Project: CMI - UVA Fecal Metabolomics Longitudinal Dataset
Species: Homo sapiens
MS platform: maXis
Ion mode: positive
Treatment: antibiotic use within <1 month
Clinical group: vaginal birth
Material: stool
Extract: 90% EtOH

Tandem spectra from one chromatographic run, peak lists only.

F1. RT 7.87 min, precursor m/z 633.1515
above 20% of base peak at m/z 633.1500.
5-20% at m/z 225.0480 / 268.9955.
below 5% at m/z 371.1066 / 223.0670 / 227.0343 / 301.0561 / 301.0878 / 355.0665 / 224.0637 / 198.9650 / 281.0536 / 286.0136 / 76.0394 / 454.3211 / 357.0617 / 205.1242 / 179.0847 / 373.0960 / 451.3086 / 233.1828 / 250.9781.

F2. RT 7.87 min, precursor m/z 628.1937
above 20% of base peak at m/z 355.0673 / 371.0974 / 223.0656 / 299.0620 / 225.0454 / 429.0844 / 267.0006 / 356.0723 / 281.0540 / 207.0411 / 297.0836 / 265.0226 / 191.0039 / 445.1237.
5-20% at m/z 268.9809 / 359.0325 / 373.0946 / 149.0448 / 205.0462 / 223.0278 / 239.9976 / 210.0079.

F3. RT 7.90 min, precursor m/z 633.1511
above 20% of base peak at m/z 633.1543.
5-20% at m/z 299.0627 / 301.0551 / 373.1079 / 149.0437 / 207.0334 / 209.0263 / 258.1472 / 357.0694 / 355.1961 / 225.0645 / 321.2321.
below 5% at m/z 229.1544 / 266.0195 / 226.0537 / 247.8246 / 450.7086 / 149.8056 / 326.9849 / 225.0429 / 267.1620 / 431.0887.

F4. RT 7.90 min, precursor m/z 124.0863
above 20% of base peak at m/z 124.0873 / 116.9702 / 115.9663.
5-20% at m/z 104.0576 / 98.9596.

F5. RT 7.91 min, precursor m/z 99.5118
above 20% of base peak at m/z 97.0095 / 88.0053 / 98.0031 / 89.0004.
5-20% at m/z 78.9975 / 93.0029 / 79.0881 / 93.9978.
below 5% at m/z 79.9963 / 83.9967.

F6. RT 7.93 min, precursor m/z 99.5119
above 20% of base peak at m/z 97.0097 / 88.0042 / 98.0063.
5-20% at m/z 89.0026 / 78.9987 / 84.9926 / 84.9476 / 83.9977 / 94.0001.
below 5% at m/z 92.8748 / 83.9577.

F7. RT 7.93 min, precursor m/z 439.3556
above 20% of base peak at m/z 91.0559 / 193.1637 / 137.0581 / 281.9917 / 119.0862 / 149.0953 / 135.1189 / 368.1113 / 109.1014 / 147.0104 / 146.9183 / 163.1122 / 379.2939 / 95.0853 / 177.1707 / 203.1396 / 109.0231 / 125.0930 / 145.1039 / 355.9262 / 364.9221 / 137.1314.

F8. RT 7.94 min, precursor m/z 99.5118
above 20% of base peak at m/z 97.0084 / 88.0045 / 98.0057 / 89.0015.
5-20% at m/z 78.9971.

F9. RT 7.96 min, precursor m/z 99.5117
above 20% of base peak at m/z 88.0033 / 97.0092 / 98.0079 / 78.9983.
5-20% at m/z 97.9863 / 83.9945 / 79.9975 / 84.9421.

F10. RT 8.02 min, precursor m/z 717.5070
above 20% of base peak at m/z 81.0307 / 447.2909 / 186.1243 / 117.0906 / 505.3371 / 621.4016 / 115.0739 / 175.1316 / 679.4651 / 389.2516 / 563.3702 / 97.0636 / 123.0407 / 331.2136 / 157.1090 / 233.1544 / 108.0858 / 244.1632 / 446.2784 / 564.3697 / 99.0815 / 138.1085.

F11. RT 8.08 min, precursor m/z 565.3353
above 20% of base peak at m/z 565.3330 / 310.3126 / 282.2772 / 327.3456 / 299.3051.
5-20% at m/z 328.3476 / 149.0960 / 311.3181 / 283.2796 / 160.9723 / 194.8618 / 379.1707 / 309.3170 / 403.7617 / 300.2986 / 84.0895 / 315.3080 / 82.9908 / 195.1767 / 83.0861 / 85.0959 / 430.7403.

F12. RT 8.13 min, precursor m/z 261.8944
above 20% of base peak at m/z 233.9004 / 135.9725 / 215.8899 / 176.0047 / 100.0735 / 127.9777 / 125.0451 / 190.9991 / 192.8717 / 159.0231 / 222.8601 / 252.9064 / 253.2554 / 177.1365 / 260.2072 / 236.1278 / 203.1330 / 235.8976 / 117.9673 / 167.8507 / 251.9126.
5-20% at m/z 252.7417.

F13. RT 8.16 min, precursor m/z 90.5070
above 20% of base peak at m/z 88.0044 / 79.4982 / 76.0176 / 78.9998.

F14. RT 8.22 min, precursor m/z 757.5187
above 20% of base peak at m/z 757.5208.
5-20% at m/z 206.1401.
below 5% at m/z 113.0627 / 186.1259 / 157.1037 / 272.8706 / 127.0742 / 266.8260 / 175.1151 / 330.9487 / 650.5084 / 149.0594 / 185.0818 / 157.1277 / 237.9385 / 345.8366 / 389.2543 / 641.2596 / 442.9654 / 413.1854 / 253.7853 / 386.2584.

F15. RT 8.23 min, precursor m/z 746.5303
above 20% of base peak at m/z 117.0915 / 447.2935 / 81.0301 / 389.2540 / 186.1216 / 371.2388 / 157.1238 / 563.3761 / 331.2136 / 679.4666 / 157.1031 / 737.4988 / 291.2127 / 175.1383 / 115.0741 / 505.3356 / 99.0782 / 241.0886 / 503.3247.
5-20% at m/z 215.1491 / 390.2572 / 372.2487.

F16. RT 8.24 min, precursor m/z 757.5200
above 20% of base peak at m/z 757.5179.
below 5% at m/z 273.1843 / 115.0758 / 186.1233 / 88.0580 / 115.9606 / 505.3442 / 496.8353 / 141.0561 / 735.8146 / 364.9987 / 255.1442 / 411.1268 / 677.4277 / 117.0904 / 376.1971 / 331.2104 / 165.0531 / 123.0367 / 175.1288 / 85.0622 / 226.0423.

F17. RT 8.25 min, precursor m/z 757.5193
above 20% of base peak at m/z 757.5194.
5-20% at m/z 505.3393.
below 5% at m/z 447.2904 / 117.0884 / 298.0538 / 409.2678 / 297.1366 / 621.4193 / 82.0631 / 735.4771 / 670.8621 / 177.0947 / 372.2570 / 140.0794 / 454.2628 / 534.3793 / 81.0698 / 310.1978 / 215.1556 / 231.0317 / 563.0789 / 107.0846.

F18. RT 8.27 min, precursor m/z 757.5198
above 20% of base peak at m/z 757.5200.
5-20% at m/z 563.3745 / 244.1655.
below 5% at m/z 447.2950 / 719.5875 / 335.1389 / 679.4565 / 340.8069 / 405.1247 / 101.0787 / 130.0982 / 186.1281 / 87.0413 / 215.1499 / 217.1688 / 230.0761 / 680.4650 / 121.0590 / 190.0116 / 284.0229 / 754.6047 / 211.0973.

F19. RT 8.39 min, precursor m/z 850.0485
above 20% of base peak at m/z 807.9960 / 247.9323.
5-20% at m/z 228.9062 / 808.9928 / 675.9869 / 355.1344 / 190.9003 / 563.9546 / 99.0793 / 212.9113 / 248.9308 / 153.1602 / 337.9370 / 453.7216 / 207.9502 / 375.2109 / 564.9485 / 93.0676 / 87.0439 / 159.0830 / 160.9162 / 265.2549.

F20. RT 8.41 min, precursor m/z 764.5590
above 20% of base peak at m/z 99.0801 / 108.0850 / 175.1319 / 117.0915 / 195.1504 / 157.1226 / 79.0623 / 291.2305 / 115.0744 / 166.1274 / 137.1014 / 233.1743.
5-20% at m/z 349.2564 / 425.3115 / 291.1970 / 253.1916 / 291.0710 / 315.2582 / 173.1225 / 203.1178 / 235.1056 / 101.0970.

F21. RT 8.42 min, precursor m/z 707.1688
above 20% of base peak at m/z 707.1651 / 365.1443.
5-20% at m/z 270.9746 / 223.0672 / 295.1057 / 357.0704 / 301.0720 / 705.5979 / 447.9741 / 359.0263 / 123.0532 / 372.1254 / 373.1013 / 202.0115 / 168.0168 / 167.0568 / 205.1985 / 285.0070 / 337.0636 / 150.0445 / 172.1100 / 199.1157.

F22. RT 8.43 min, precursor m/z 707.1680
above 20% of base peak at m/z 707.1689.
5-20% at m/z 299.0630 / 285.0067 / 361.0268 / 226.0419 / 371.0965 / 224.0627 / 297.0765 / 207.0352 / 430.1007 / 356.0789 / 357.0669 / 374.1078 / 167.0570 / 266.9983 / 354.7274.
below 5% at m/z 227.0463 / 431.0588 / 689.3210 / 641.5620 / 298.0926 / 372.1071.

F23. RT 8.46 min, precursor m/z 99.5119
above 20% of base peak at m/z 97.0088 / 88.0035 / 78.9983 / 89.0022.
5-20% at m/z 98.0080 / 93.0011 / 96.1055.

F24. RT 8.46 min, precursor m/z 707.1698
above 20% of base peak at m/z 707.1674.
5-20% at m/z 366.1399 / 365.1324 / 117.0901 / 367.1426 / 429.0901 / 357.0708 / 285.0081 / 226.0430 / 281.0462 / 370.9080 / 356.0663 / 361.0320 / 371.1042 / 372.0910 / 131.9755 / 89.0606 / 152.0428 / 355.0671 / 604.3853 / 153.0938 / 150.0441.

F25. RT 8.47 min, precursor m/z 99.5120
above 20% of base peak at m/z 97.0108 / 88.0030 / 89.0022.
5-20% at m/z 98.0056 / 78.9991 / 92.0042 / 88.0806 / 76.9314.

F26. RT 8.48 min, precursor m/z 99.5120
above 20% of base peak at m/z 97.0085 / 88.0037.
5-20% at m/z 78.9980 / 98.0059 / 89.0030 / 84.9942 / 97.0333 / 83.9967.
below 5% at m/z 90.0640 / 76.9307.

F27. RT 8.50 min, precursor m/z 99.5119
above 20% of base peak at m/z 97.0091 / 88.0031 / 78.9985.
5-20% at m/z 89.0025.
below 5% at m/z 97.0361 / 97.9981 / 83.9961.

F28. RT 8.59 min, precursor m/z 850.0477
above 20% of base peak at m/z 808.0033 / 809.0001.
5-20% at m/z 695.9927 / 227.9252 / 232.9198 / 153.0606 / 429.9423 / 245.9423 / 371.0983 / 176.7948 / 289.9471 / 81.0675 / 675.8914 / 153.9909 / 163.0739 / 808.8384 / 167.1048 / 353.0245 / 641.4436.
below 5% at m/z 305.1310 / 642.4314 / 155.9838.

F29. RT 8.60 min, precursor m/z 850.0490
above 20% of base peak at m/z 808.0070.
5-20% at m/z 675.9763 / 809.0239 / 195.1509 / 359.9492 / 807.9150 / 677.0005 / 565.9839 / 236.9598 / 206.9697 / 543.9529 / 380.7515 / 430.9937 / 850.0394 / 263.2422 / 137.0554 / 365.3243 / 271.1258 / 696.0057 / 187.0232 / 371.2303 / 247.9352.

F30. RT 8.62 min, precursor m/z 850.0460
above 20% of base peak at m/z 807.9966 / 675.9948 / 809.0181.
5-20% at m/z 810.0005 / 212.9194 / 244.9223 / 635.9727 / 246.9380 / 117.0892 / 169.0400 / 337.1160 / 236.9587 / 185.9504 / 447.2967 / 95.0471 / 649.6961 / 151.9433 / 184.0746 / 144.9688 / 408.9893 / 117.0530 / 451.9545.

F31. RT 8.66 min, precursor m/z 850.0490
above 20% of base peak at m/z 808.0061.
5-20% at m/z 227.9235 / 675.9857 / 245.9381 / 299.9234 / 212.9182 / 655.9768 / 225.9319 / 809.0082 / 190.9012 / 184.9857 / 210.9328 / 246.9201 / 188.9295 / 228.9148 / 165.9520 / 850.0477 / 344.9363 / 833.5708 / 451.9547 / 543.9370 / 264.2331.

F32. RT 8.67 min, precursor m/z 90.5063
above 20% of base peak at m/z 88.0024 / 88.0247 / 88.9931.
5-20% at m/z 83.9968.

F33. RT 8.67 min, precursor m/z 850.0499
above 20% of base peak at m/z 807.9979 / 675.9973.
5-20% at m/z 809.0037 / 563.9759 / 245.9352 / 246.9217 / 87.0590 / 248.9184 / 252.9617 / 695.9969 / 227.9316 / 460.0058 / 164.1166 / 142.0750 / 225.9289 / 514.3642 / 718.4692 / 293.0700 / 504.2289 / 655.9785 / 460.7461 / 524.9504.

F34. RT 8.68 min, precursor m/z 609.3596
above 20% of base peak at m/z 609.3600.
5-20% at m/z 247.2421 / 171.1390 / 325.3148 / 284.2699 / 123.1165 / 538.6794 / 173.1256 / 243.1247 / 111.0828 / 87.0459 / 141.0889 / 187.1506 / 387.0575 / 495.8397 / 121.1071 / 150.9780 / 151.1110 / 223.2400 / 606.5778 / 202.1590 / 203.0796.

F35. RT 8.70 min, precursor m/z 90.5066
above 20% of base peak at m/z 88.0032 / 78.9985 / 89.0001.

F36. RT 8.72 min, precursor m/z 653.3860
above 20% of base peak at m/z 653.3865 / 337.1062.
5-20% at m/z 338.1105 / 273.1362 / 109.1052 / 282.2839 / 284.2938 / 256.9810 / 588.6131 / 134.0461 / 169.1870.
below 5% at m/z 373.7840 / 394.7531 / 411.3720 / 612.0330 / 97.1041 / 410.7515 / 115.9623 / 243.0762 / 388.7437 / 488.7704 / 646.3098.

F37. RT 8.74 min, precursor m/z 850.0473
above 20% of base peak at m/z 808.0010.
5-20% at m/z 245.9373 / 227.9261 / 808.9978 / 233.1784 / 355.0652 / 846.5507 / 246.9142 / 233.0844 / 251.1854 / 247.0151 / 543.9603 / 232.9271 / 337.1031 / 390.3597 / 255.0630 / 266.9261 / 272.0562 / 164.1499 / 175.9852 / 810.0346 / 158.0993.

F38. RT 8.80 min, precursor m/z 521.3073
above 20% of base peak at m/z 521.3098.
5-20% at m/z 188.1030 / 176.9964 / 227.0197 / 126.0922 / 506.3286 / 223.0423 / 199.0627 / 97.0586 / 98.0699 / 228.0226.
below 5% at m/z 253.1041 / 518.3344 / 502.9544 / 167.0589 / 209.1234 / 254.9262 / 212.1176 / 127.0981 / 212.1405 / 260.8430 / 327.9592.

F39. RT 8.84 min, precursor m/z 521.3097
above 20% of base peak at m/z 521.3105.
5-20% at m/z 207.0322 / 416.0411 / 478.9389 / 223.0616 / 209.0128 / 468.3293 / 170.0312 / 285.0116 / 177.1643 / 120.1173 / 131.0024 / 281.0511.
below 5% at m/z 327.8260 / 519.4062 / 260.8601 / 452.1621 / 478.7953 / 509.2514 / 239.0344 / 282.2645 / 397.1469.

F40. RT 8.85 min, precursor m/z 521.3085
above 20% of base peak at m/z 521.3103.
5-20% at m/z 190.9002 / 207.0315 / 234.9037 / 415.0538 / 184.0696 / 139.0725 / 178.1870 / 139.0390 / 445.7867 / 518.4608 / 299.0700 / 167.8876 / 265.0214 / 156.9563 / 180.9742 / 183.0518 / 366.1552 / 161.0603 / 243.0811 / 266.2511 / 159.1210.

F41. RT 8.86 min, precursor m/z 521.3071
above 20% of base peak at m/z 521.3093.
5-20% at m/z 123.1130 / 190.9071 / 229.0174 / 104.0691 / 362.9850 / 283.1164 / 358.8273 / 415.0353 / 111.0415 / 265.0246 / 509.8733 / 141.0423 / 161.9610 / 183.0682 / 223.0666 / 402.1397 / 207.1168 / 225.0599 / 316.2516 / 83.0520 / 155.0311.

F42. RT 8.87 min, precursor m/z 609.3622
above 20% of base peak at m/z 609.3582.
5-20% at m/z 266.2828 / 325.3251 / 195.1784 / 293.1648 / 283.2632 / 375.1771 / 157.1064 / 200.1756 / 260.0962 / 325.2894 / 199.0580 / 588.5621 / 175.1307 / 371.1630.
below 5% at m/z 93.0712 / 209.0790 / 168.8739 / 293.1369 / 79.0530 / 85.0157 / 145.0010.

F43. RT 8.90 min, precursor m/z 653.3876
above 20% of base peak at m/z 653.3893 / 337.1038.
5-20% at m/z 651.4493 / 338.1169 / 123.0433 / 285.1366 / 264.2640 / 235.0267 / 432.2026 / 541.2816 / 633.6453 / 469.6520 / 97.0635 / 195.1138 / 339.1153 / 265.2757 / 309.2096 / 165.1337 / 76.9990 / 125.1335 / 186.1114 / 200.9819.

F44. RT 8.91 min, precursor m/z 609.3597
above 20% of base peak at m/z 609.3634.
5-20% at m/z 135.1163 / 326.3119 / 266.2859 / 265.2533 / 325.3059 / 271.1145 / 208.9160 / 247.2389 / 139.1076.
below 5% at m/z 248.2623 / 341.1740 / 263.2240 / 340.7702 / 149.1310 / 163.1449 / 263.1322 / 195.1687 / 308.2917 / 115.0769 / 169.1970 / 125.0948.

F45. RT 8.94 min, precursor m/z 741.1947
above 20% of base peak at m/z 299.0623 / 149.0459 / 281.0531 / 415.0343 / 359.0302 / 167.0576 / 239.0959 / 429.0886 / 300.0649 / 301.0595 / 355.0703 / 225.0429.
5-20% at m/z 344.9793 / 503.1116 / 147.0637 / 416.0370 / 207.0316 / 267.0027 / 221.0868 / 356.0775 / 222.0887 / 360.0253.

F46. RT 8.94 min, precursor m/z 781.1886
above 20% of base peak at m/z 781.1876 / 693.9991 / 371.1027 / 297.0880.
5-20% at m/z 207.0346 / 223.0638 / 355.0715 / 300.0592 / 285.0056 / 356.0657 / 373.1052 / 357.0611 / 430.0959 / 360.0356 / 299.0648 / 736.0415 / 737.0410 / 358.0613 / 429.0863 / 613.3415 / 225.0467 / 739.4672.

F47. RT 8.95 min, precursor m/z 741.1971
above 20% of base peak at m/z 299.0613 / 225.0412 / 149.0448 / 415.0396 / 359.0279 / 167.0549.
5-20% at m/z 300.0623 / 281.0490 / 147.0683 / 429.0863 / 248.9881 / 344.9802 / 266.9948 / 355.0724 / 361.0319 / 430.0914 / 341.0165 / 239.1011 / 285.0141 / 283.0320 / 504.1036 / 416.0390.

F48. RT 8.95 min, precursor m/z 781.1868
above 20% of base peak at m/z 781.1846 / 694.0011 / 299.0620 / 357.0749 / 209.0125 / 371.1029.
5-20% at m/z 372.1089 / 267.0016 / 373.1089 / 227.0427 / 226.0387 / 286.0143 / 736.0411 / 246.9158 / 446.1411 / 300.0620 / 445.1057 / 149.0910 / 271.9757 / 117.9592 / 228.0247 / 281.0531.

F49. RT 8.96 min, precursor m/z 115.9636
above 20% of base peak at m/z 115.9642.
below 5% at m/z 76.4141.

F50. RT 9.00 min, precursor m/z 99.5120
above 20% of base peak at m/z 97.0108 / 88.0036 / 98.0056 / 78.9972.
5-20% at m/z 89.0045 / 92.9495.

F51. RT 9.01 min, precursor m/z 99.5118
above 20% of base peak at m/z 97.0093 / 98.0066 / 88.0034.
5-20% at m/z 92.0000 / 89.0047 / 84.0433 / 84.9948.

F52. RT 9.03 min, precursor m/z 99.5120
above 20% of base peak at m/z 88.0047 / 97.0092.
5-20% at m/z 98.0049 / 88.1083.

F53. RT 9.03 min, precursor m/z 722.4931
above 20% of base peak at m/z 663.4546 / 495.2691 / 439.2047 / 664.4567 / 496.2683 / 685.4349 / 327.0768 / 607.4007 / 440.2088 / 328.0746.
5-20% at m/z 665.4698 / 383.1385 / 147.1225 / 81.0307 / 608.3897 / 251.0453 / 385.1536 / 308.1070 / 720.8209 / 123.0423 / 495.3264 / 87.0563.

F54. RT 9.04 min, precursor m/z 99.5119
above 20% of base peak at m/z 97.0096 / 88.0034 / 98.0057.
5-20% at m/z 79.0005 / 83.9961 / 88.0809.

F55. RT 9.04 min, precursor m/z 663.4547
above 20% of base peak at m/z 607.3973 / 327.0786 / 383.1425 / 663.4580 / 439.2062 / 495.2689 / 551.3275 / 251.0471 / 608.3987 / 496.2768 / 109.1014.
5-20% at m/z 264.2689 / 552.3322 / 167.0589 / 440.2002 / 648.6222 / 630.6307 / 282.2906 / 441.2052 / 361.1968 / 153.0689 / 661.5693.

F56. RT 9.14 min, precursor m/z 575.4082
above 20% of base peak at m/z 117.0927 / 157.1207 / 115.0759 / 233.1790 / 81.0314 / 108.0869 / 175.1331 / 87.0429 / 83.0856 / 563.3741 / 109.0996 / 123.0387 / 225.0417 / 118.0918 / 261.1294 / 99.0782 / 505.3487 / 204.1569 / 389.2590 / 554.5388 / 166.1228 / 240.2702.

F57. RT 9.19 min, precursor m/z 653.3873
above 20% of base peak at m/z 337.1065 / 653.3904 / 632.6327 / 633.6352 / 650.6433 / 338.1065.
5-20% at m/z 651.6520 / 284.2932 / 254.2837 / 634.6443 / 285.2948 / 614.6154.
below 5% at m/z 95.0857 / 302.3169 / 109.1013 / 397.3232 / 190.9014 / 339.1107 / 337.2219 / 157.0969 / 334.2260 / 295.1461.

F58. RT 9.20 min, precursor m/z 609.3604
above 20% of base peak at m/z 609.3604 / 266.2855 / 606.6219 / 588.6102.
5-20% at m/z 607.6278 / 340.3532 / 265.2534 / 123.0406 / 267.2920 / 284.2914 / 123.0804 / 109.0998 / 263.2349 / 228.2094 / 337.1152 / 537.2641 / 411.3676 / 351.0639 / 563.3435 / 86.0975.
below 5% at m/z 112.1208 / 245.2367.

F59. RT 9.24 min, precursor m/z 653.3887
above 20% of base peak at m/z 653.3874 / 337.1045 / 632.6399 / 284.2935 / 633.6432.
5-20% at m/z 650.6485 / 338.1151 / 266.2824 / 302.3069 / 285.2945 / 651.6564 / 128.1092 / 337.0622 / 288.8794 / 468.2058 / 419.2315 / 144.9570.
below 5% at m/z 254.2785 / 258.1516 / 145.1026 / 525.2629 / 541.2530.

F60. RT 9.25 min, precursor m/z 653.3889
above 20% of base peak at m/z 653.3876 / 337.1062 / 632.6287 / 284.2989 / 633.6396 / 650.6521.
5-20% at m/z 338.1110 / 83.0849 / 266.2836 / 108.0844 / 267.2898 / 285.3011 / 470.0007 / 178.1288 / 634.6312 / 339.1236 / 366.3698 / 141.9931 / 82.0363 / 297.1316.
below 5% at m/z 343.0941 / 651.7073.

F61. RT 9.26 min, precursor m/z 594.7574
above 20% of base peak at m/z 310.3121 / 108.0860 / 137.1077 / 115.0767 / 117.0892 / 309.3275 / 195.1480 / 99.0786 / 389.2504 / 175.1341 / 177.1186 / 311.3152 / 81.0307 / 186.1213 / 233.1791 / 157.1146.
5-20% at m/z 206.1399 / 166.1279 / 268.9965 / 299.0635 / 87.0419 / 95.0875.

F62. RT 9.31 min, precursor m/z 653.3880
above 20% of base peak at m/z 653.3899 / 337.1057 / 284.2978 / 632.6339.
5-20% at m/z 650.6547 / 338.1092 / 633.6357 / 266.2827 / 607.3848 / 651.6509 / 84.0888.
below 5% at m/z 97.0672 / 83.0853 / 337.0402 / 597.4819 / 113.0542 / 186.9771 / 357.7059 / 365.1308 / 227.1287 / 85.0970 / 275.0041.

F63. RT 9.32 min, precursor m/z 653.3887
above 20% of base peak at m/z 653.3885 / 337.1049 / 632.6404 / 284.2950.
5-20% at m/z 338.1093 / 650.6392 / 633.6335 / 266.2871 / 285.3002 / 302.3091 / 267.2904 / 299.0779 / 237.2184.
below 5% at m/z 164.1177 / 595.3099 / 651.6374 / 213.1393 / 251.1253 / 634.5958 / 179.1113 / 198.1004 / 614.6444.
